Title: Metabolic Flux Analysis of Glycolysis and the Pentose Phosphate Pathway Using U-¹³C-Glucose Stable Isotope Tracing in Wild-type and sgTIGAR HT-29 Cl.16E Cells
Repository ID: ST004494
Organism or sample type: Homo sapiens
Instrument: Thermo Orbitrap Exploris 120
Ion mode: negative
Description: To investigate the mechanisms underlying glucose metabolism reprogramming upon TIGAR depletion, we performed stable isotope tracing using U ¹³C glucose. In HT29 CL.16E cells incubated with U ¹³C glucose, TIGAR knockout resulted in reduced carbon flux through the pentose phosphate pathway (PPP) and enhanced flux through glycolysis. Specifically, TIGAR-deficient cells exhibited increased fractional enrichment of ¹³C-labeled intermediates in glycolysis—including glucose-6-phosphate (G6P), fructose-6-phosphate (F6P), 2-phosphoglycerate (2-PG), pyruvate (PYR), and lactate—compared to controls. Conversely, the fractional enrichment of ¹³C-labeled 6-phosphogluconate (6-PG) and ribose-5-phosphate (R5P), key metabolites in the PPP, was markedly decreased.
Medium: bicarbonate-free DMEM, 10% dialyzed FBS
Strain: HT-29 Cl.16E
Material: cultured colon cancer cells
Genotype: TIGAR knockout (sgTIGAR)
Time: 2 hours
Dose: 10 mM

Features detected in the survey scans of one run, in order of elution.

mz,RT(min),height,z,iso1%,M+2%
514.062,4.53,2.1e5,-,-,-
253.042,4.53,2.0e5,-,-,-
404.105,4.53,2.0e5,-,-,-
432.059,4.53,1.8e5,-,-,-
135.030,4.54,8.1e5,-,-,-
75.009,4.54,4.8e5,-,-,-
185.054,4.54,4.0e5,-,-,-
92.034,4.54,3.1e5,-,-,-
130.051,4.54,2.3e5,-,-,-
85.029,4.54,1.9e5,-,-,-
112.986,4.54,1.8e5,-,-,-
203.029,4.54,1.9e6,1,4,-
170.043,4.54,5.1e5,-,-,-
251.076,4.54,4.3e5,-,-,-
200.068,4.54,3.0e5,-,-,-
293.004,4.54,2.8e5,-,-,-
183.061,4.54,2.7e5,-,-,-
152.996,4.54,2.6e5,-,-,-
248.053,4.54,2.6e5,-,-,-
416.145,4.54,2.2e5,-,-,-
251.063,4.55,1.1e6,-,-,-
89.024,4.55,6.1e5,-,-,-
137.036,4.55,4.9e5,-,-,-
93.046,4.55,3.7e5,-,-,-
295.102,4.55,3.2e5,-,-,-
231.037,4.55,2.9e5,-,-,-
136.052,4.55,2.7e5,-,-,-
124.007,4.55,2.3e5,-,-,-
570.088,4.55,2.1e5,-,-,-
110.072,4.55,1.8e5,-,-,-
211.001,4.55,1.7e6,-,-,-
499.218,4.55,5.9e5,-,-,-
212.029,4.55,5.9e5,-,-,-
487.178,4.55,4.9e5,1,19,-
256.091,4.55,4.9e5,-,-,-
363.102,4.55,3.8e5,-,-,-
406.082,4.55,2.9e5,-,-,-
488.085,4.55,2.3e5,-,-,-
428.064,4.55,2.3e5,-,-,-
269.088,4.55,2.1e5,-,-,-
510.067,4.55,1.9e5,-,-,-
257.075,4.55,1.8e5,-,-,-
413.094,4.56,2.9e5,-,-,-
656.136,4.56,2.4e5,-,-,-
369.122,4.56,2.2e5,-,-,-
574.133,4.56,2.1e5,-,-,-
492.130,4.56,1.9e5,-,-,-
303.081,4.56,1.8e5,-,-,-
203.020,4.56,5.2e5,-,-,-
357.077,4.56,2.3e5,-,-,-
167.044,4.57,1.9e6,-,-,-
809.176,4.57,3.0e5,-,-,-
205.018,4.57,2.3e5,-,-,-
72.009,4.57,2.0e5,-,-,-
101.072,4.57,1.1e6,-,-,-
309.068,4.57,5.5e5,-,-,-
149.075,4.57,5.4e5,-,-,-
316.123,4.57,4.8e5,-,-,-
899.269,4.57,4.7e5,1,37,-
317.126,4.57,3.8e5,-,-,-
671.197,4.57,2.0e5,-,-,-
665.189,4.57,1.9e5,-,-,-
395.116,4.57,1.4e6,1,15,-
146.059,4.57,1.3e6,1,6,-
203.087,4.57,1.1e6,-,-,-
477.119,4.57,9.1e5,-,-,-
813.221,4.57,4.8e5,-,-,-
137.036,4.57,4.0e5,-,-,-
985.317,4.57,3.1e5,-,-,-
895.224,4.57,2.6e5,-,-,-
99.056,4.57,2.5e5,-,-,-
371.072,4.57,1.9e5,-,-,-
649.215,4.58,1.4e6,1,22,7
563.167,4.58,1.4e6,1,20,12
314.110,4.58,8.9e5,-,-,-
731.218,4.58,8.5e5,1,43,12
125.036,4.58,7.0e5,-,-,-
817.266,4.58,6.6e5,1,40,16
329.087,4.58,6.0e5,1,14,-
228.068,4.58,5.1e5,-,-,-
82.030,4.58,4.7e5,-,-,-
503.146,4.58,2.8e5,-,-,-
84.045,4.58,8.9e5,-,-,-
645.170,4.58,8.3e5,1,26,-
981.272,4.58,2.3e5,-,-,-
753.200,4.58,2.0e5,-,-,-
150.079,4.58,1.9e5,-,-,-
131.065,4.58,1.8e5,-,-,-
727.173,4.59,4.6e5,1,28,-
168.989,4.59,4.5e5,-,-,-
335.095,4.59,4.1e5,-,-,-
585.149,4.59,3.2e5,-,-,-
559.122,4.59,7.0e5,1,27,-
130.087,4.59,4.4e5,-,-,-
417.098,4.59,2.8e5,-,-,-
391.071,4.60,5.9e5,1,17,-
641.125,4.60,5.3e5,-,-,-
499.101,4.60,3.6e5,1,26,-
581.104,4.60,3.4e5,-,-,-
667.152,4.60,3.1e5,-,-,-
232.047,4.60,3.0e5,-,-,-
805.131,4.60,2.7e5,-,-,-
829.093,4.60,2.3e5,-,-,-
915.140,4.60,2.0e5,-,-,-
249.047,4.60,5.7e5,1,12,-
473.074,4.60,4.8e5,1,17,-
331.050,4.60,4.6e5,-,-,-
663.107,4.60,2.2e5,1,25,-
158.939,4.60,2.0e5,-,-,-
116.929,4.61,5.4e5,-,-,-
723.128,4.61,2.8e5,1,43,-
413.053,4.61,7.0e5,-,-,-
555.077,4.61,4.6e5,-,-,-
495.056,4.61,4.4e5,1,14,-
637.080,4.61,3.2e5,1,19,-
659.062,4.61,1.8e5,-,-,-
203.029,4.62,4.6e5,-,-,-
577.059,4.62,3.7e5,-,-,-
194.906,4.62,2.5e5,-,-,-
165.040,4.62,9.5e5,-,-,-
743.045,4.62,2.7e5,1,20,-
116.929,4.62,7.7e5,-,-,-
154.947,4.62,5.1e5,-,-,-
172.958,4.62,3.4e5,-,-,-
719.084,4.62,2.3e5,-,-,-
683.023,4.62,2.0e5,-,-,-
305.023,4.63,1.8e6,1,10,-
168.989,4.63,3.7e5,-,-,-
387.026,4.63,1.3e6,1,12,-
143.991,4.63,5.6e5,-,-,-
509.022,4.63,2.5e5,-,-,-
656.997,4.64,4.3e5,1,20,-
116.973,4.64,2.8e5,-,-,-
492.990,4.64,2.6e5,-,-,-
345.016,4.64,2.4e5,-,-,-
223.020,4.64,1.3e6,-,-,-
551.032,4.64,5.9e5,1,18,-
574.994,4.64,3.8e5,1,13,-
194.906,4.64,3.7e5,-,-,-
739.000,4.64,2.9e5,1,20,-
158.939,4.64,2.4e5,-,-,-
116.929,4.65,8.6e5,-,-,-
469.029,4.65,6.9e5,1,14,-
633.035,4.65,4.0e5,-,-,-
410.987,4.65,3.8e5,-,-,-
154.947,4.65,5.9e5,-,-,-
172.958,4.65,3.8e5,-,-,-
160.936,4.65,2.6e5,-,-,-
155.066,4.66,6.7e5,-,-,-
239.040,4.66,1.7e6,1,7,-
563.011,4.66,3.7e5,1,18,-
645.014,4.66,2.5e5,-,-,-
89.024,4.67,5.8e5,-,-,-
85.004,4.67,5.1e5,-,-,-
137.036,4.67,4.9e5,-,-,-
481.008,4.67,4.2e5,1,15,-
399.005,4.67,3.0e5,-,-,-
234.999,4.67,3.0e5,-,-,-
115.042,4.67,3.0e5,-,-,-
644.129,4.67,2.0e5,-,-,-
562.126,4.67,3.8e5,1,18,-
93.046,4.67,3.6e5,-,-,-
176.044,4.67,2.6e5,-,-,-
331.114,4.67,2.0e5,-,-,-
317.002,4.67,1.8e5,-,-,-
308.098,4.68,1.8e6,1,11,10
480.123,4.68,7.0e5,1,14,-
170.057,4.68,4.6e5,-,-,-
153.028,4.68,3.8e5,-,-,-
116.046,4.68,3.2e5,-,-,-
198.013,4.68,2.4e5,-,-,-
111.020,4.68,2.0e5,-,-,-
95.025,4.68,1.2e6,1,7,8
213.049,4.68,9.5e5,1,8,9
152.996,4.68,7.0e5,-,-,-
425.081,4.68,5.6e5,-,-,-
655.223,4.68,5.5e5,1,29,-
737.226,4.68,4.6e5,1,39,-
319.091,4.68,3.6e5,-,-,-
76.031,4.68,3.1e5,-,-,-
253.009,4.68,2.3e5,-,-,-
197.022,4.68,2.2e5,-,-,-
830.323,4.68,2.1e5,-,-,-
819.229,4.68,2.0e5,1,41,-
428.215,4.68,1.8e5,-,-,-
398.120,4.69,1.6e6,1,15,-
189.013,4.69,1.2e6,-,-,-
388.149,4.69,1.1e6,1,19,13
573.220,4.69,9.9e5,1,20,-
171.006,4.69,7.2e5,-,-,-
186.038,4.69,5.9e5,-,-,-
288.092,4.69,5.9e5,1,27,-
70.030,4.69,5.3e5,1,10,-
134.056,4.69,5.2e5,-,-,-
78.959,4.69,4.7e5,-,-,-
130.087,4.69,4.0e5,-,-,-
784.150,4.69,3.3e5,1,36,-
299.102,4.69,3.2e5,-,-,-
257.043,4.69,2.7e5,-,-,-
245.090,4.69,2.6e5,-,-,-
243.077,4.69,2.4e5,-,-,-
402.165,4.69,2.3e5,-,-,-
253.144,4.69,2.3e5,-,-,-
71.025,4.69,2.2e5,-,-,-
139.043,4.69,1.9e5,-,-,-
656.108,4.69,1.9e5,-,-,-
168.043,4.69,4.9e5,-,-,-
912.325,4.69,2.3e5,1,55,-
272.086,4.70,1.9e6,1,11,-
76.031,4.70,1.7e6,-,-,-
184.059,4.70,5.1e5,-,-,-
359.159,4.70,2.4e5,-,-,-
261.081,4.70,1.9e6,1,14,7
186.038,4.70,1.4e6,1,17,-
245.076,4.70,5.8e5,1,22,-
228.064,4.70,4.3e5,-,-,-
84.045,4.70,3.7e5,-,-,-
427.087,4.70,2.3e5,2,60,-
607.147,4.70,2.0e5,-,-,-
280.020,4.70,1.8e5,-,-,-
240.060,4.70,1.8e5,-,-,-
115.004,4.70,1.8e5,-,-,-
424.579,4.71,1.7e6,-,-,-
203.087,4.71,5.6e5,-,-,-
133.014,4.71,4.6e5,-,-,-
209.155,4.71,4.0e5,-,-,-
364.148,4.71,4.0e5,-,-,-
284.097,4.71,3.9e5,-,-,-
298.031,4.71,2.3e5,-,-,-
201.049,4.71,1.9e5,-,-,-
850.165,4.71,1.8e5,-,-,-
72.009,4.71,1.9e6,1,5,16
192.023,4.71,5.8e5,-,-,-
134.047,4.71,2.7e5,-,-,-
275.096,4.71,2.0e5,-,-,-
147.030,4.71,1.8e5,-,-,-
186.038,4.71,1.7e6,1,14,3
237.080,4.71,4.1e5,-,-,-
144.028,4.71,3.4e5,-,-,-
203.082,4.71,2.0e5,-,-,-
395.066,4.72,2.7e5,-,-,-
247.034,4.72,2.3e5,-,-,-
232.057,4.72,2.2e5,-,-,-
313.063,4.72,1.8e5,-,-,-
446.152,4.72,7.6e5,1,24,-
458.192,4.72,5.5e5,1,11,-
217.064,4.72,2.5e5,-,-,-
341.109,4.72,2.2e5,-,-,-
203.023,4.72,2.0e5,-,-,-
477.069,4.73,2.9e5,1,25,13
268.041,4.73,2.3e5,1,20,-
604.094,4.73,2.1e5,-,-,-
522.091,4.73,2.0e5,-,-,-
440.088,4.73,1.9e5,-,-,-
192.023,4.73,8.3e5,-,-,-
168.989,4.73,4.1e5,-,-,-
559.072,4.73,2.2e5,1,32,21
96.970,4.73,1.9e5,-,-,-
161.994,4.74,2.6e5,-,-,-
239.040,4.74,9.7e5,-,-,-
520.188,4.74,8.7e5,1,29,8
350.044,4.75,3.3e5,-,-,-
194.906,4.75,2.5e5,-,-,-
514.051,4.75,2.4e5,-,-,-
475.167,4.75,2.2e5,1,37,-
451.122,4.75,2.0e5,1,20,-
415.146,4.76,7.6e5,-,-,-
180.059,4.76,3.5e5,-,-,-
432.048,4.76,3.5e5,1,17,-
478.141,4.76,1.1e6,1,19,-
87.009,4.77,8.4e5,-,-,-
90.019,4.78,5.4e5,-,-,-
286.124,4.78,8.4e5,-,-,-
319.136,4.78,5.5e5,-,-,-
284.099,4.78,3.9e5,-,-,-
416.145,4.78,3.7e5,-,-,-
107.045,4.79,1.4e6,-,-,-
311.109,4.79,1.3e6,1,12,-
165.040,4.79,1.3e6,-,-,-
308.099,4.79,1.2e6,1,12,4
145.062,4.79,9.6e5,-,-,-
162.068,4.79,6.8e5,-,-,-
76.031,4.79,5.5e5,-,-,-
404.105,4.79,4.0e5,1,18,-
317.129,4.79,3.6e5,1,15,-
159.030,4.79,6.3e5,1,8,-
367.105,4.79,6.2e5,1,15,-
101.024,4.79,4.0e5,-,-,-
366.109,4.79,1.8e5,-,-,-
305.023,4.80,1.1e6,1,10,-
359.119,4.80,1.1e6,1,16,-
387.026,4.80,9.5e5,1,11,-
117.019,4.80,8.7e5,1,5,-
105.039,4.80,7.4e5,-,-,-
177.041,4.80,7.2e5,1,7,28
125.024,4.80,5.9e5,-,-,-
85.029,4.80,5.6e5,-,-,-
99.009,4.80,5.1e5,-,-,-
410.987,4.80,4.4e5,-,-,-
203.087,4.80,3.7e5,-,-,-
137.036,4.80,2.7e5,-,-,-
71.014,4.80,2.6e5,-,-,-
129.019,4.80,2.0e5,-,-,-
147.030,4.80,1.9e5,-,-,-
72.993,4.80,1.9e5,-,-,-
107.045,4.80,1.3e6,-,-,-
201.071,4.80,1.1e6,1,5,-
97.029,4.80,2.9e5,-,-,-
509.022,4.80,2.5e5,1,18,-
193.035,4.80,2.0e5,-,-,-
242.052,4.80,1.9e5,-,-,-
590.968,4.80,1.9e5,-,-,-
83.014,4.80,1.9e5,-,-,-
165.040,4.80,1.3e6,-,-,-
469.029,4.80,5.4e5,-,-,-
551.032,4.80,4.6e5,1,17,-
656.997,4.80,4.0e5,1,27,-
739.000,4.80,3.0e5,1,19,-
345.016,4.80,2.8e5,-,-,-
672.971,4.80,2.4e5,1,19,-
290.088,4.80,2.1e5,1,24,-
143.991,4.81,4.4e5,-,-,-
574.994,4.81,3.6e5,-,-,-
633.035,4.81,2.6e5,-,-,-
283.029,4.81,1.9e5,-,-,-
92.034,4.81,1.8e5,-,-,-
116.929,4.81,7.8e5,-,-,-
492.990,4.81,3.2e5,1,15,-
278.981,4.82,4.5e5,-,-,-
427.019,4.82,2.2e5,-,-,-
328.984,4.82,2.3e5,-,-,-
116.972,4.83,3.1e5,-,-,-
261.029,4.83,2.0e5,-,-,-
194.906,4.83,8.5e5,-,-,-
116.929,4.84,1.4e6,-,-,-
134.895,4.84,2.8e5,-,-,-
142.020,4.86,3.6e5,-,-,-
89.024,4.87,3.0e5,-,-,-
168.989,4.89,3.6e5,-,-,-
89.024,4.89,2.8e5,-,-,-
154.947,4.89,2.1e5,-,-,-
179.056,4.90,6.9e5,-,-,-
223.020,4.90,6.1e5,-,-,-
417.571,4.91,3.4e5,2,30,-
102.056,4.92,4.1e5,-,-,-
168.989,4.93,3.4e5,-,-,-
89.024,4.94,3.1e5,-,-,-
91.050,4.94,2.4e5,-,-,-
131.035,4.98,2.1e5,-,-,-
168.025,5.00,1.7e6,1,2,4
374.083,5.00,7.2e5,1,4,6
286.060,5.00,5.8e5,1,10,4
314.062,5.00,5.2e5,-,-,-
168.989,5.00,3.6e5,-,-,-
89.024,5.00,3.1e5,-,-,-
456.087,5.00,2.8e5,-,-,-
166.018,5.00,2.5e5,1,21,-
377.058,5.00,2.3e5,-,-,-
291.077,5.00,2.3e5,-,-,-
478.068,5.00,2.1e5,-,-,-
195.051,5.00,4.2e5,-,-,-
203.023,5.00,2.2e5,-,-,-
378.098,5.02,2.3e5,1,18,17
203.023,5.03,2.4e5,-,-,-
194.906,5.04,1.1e6,-,-,-
116.929,5.04,9.8e5,-,-,-
143.991,5.06,7.3e5,-,-,-
134.895,5.07,6.3e5,-,-,-
116.973,5.07,4.6e5,-,-,-
78.959,5.08,4.2e5,-,-,-
103.004,5.09,6.6e5,-,-,-
195.051,5.09,5.6e5,-,-,-
89.024,5.09,3.2e5,-,-,-
624.064,5.09,2.0e5,1,17,-
185.057,5.10,6.4e5,1,10,27
460.058,5.10,4.5e5,-,-,-
542.061,5.10,3.6e5,-,-,-
130.087,5.10,3.5e5,-,-,-
158.046,5.10,3.6e5,-,-,-
114.056,5.11,7.0e5,-,-,-
189.079,5.11,3.7e5,-,-,-
167.046,5.11,1.9e5,-,-,-
185.057,5.11,8.5e5,1,7,-
313.135,5.11,6.6e5,-,-,-
615.093,5.11,6.5e5,1,18,-
770.127,5.11,5.7e5,1,19,-
168.989,5.11,4.5e5,-,-,-
112.052,5.11,4.3e5,1,7,-
697.096,5.11,3.6e5,1,31,-
528.191,5.11,3.3e5,-,-,-
852.131,5.11,3.2e5,1,25,-
187.063,5.11,2.7e5,-,-,-
463.986,5.11,2.4e5,-,-,-
318.034,5.11,1.9e5,-,-,-
152.996,5.12,1.8e6,1,4,-
688.124,5.12,1.6e6,1,15,5
78.959,5.12,1.3e6,-,-,-
533.089,5.12,9.5e5,1,13,5
521.983,5.12,8.2e5,-,-,-
925.162,5.12,7.2e5,1,23,13
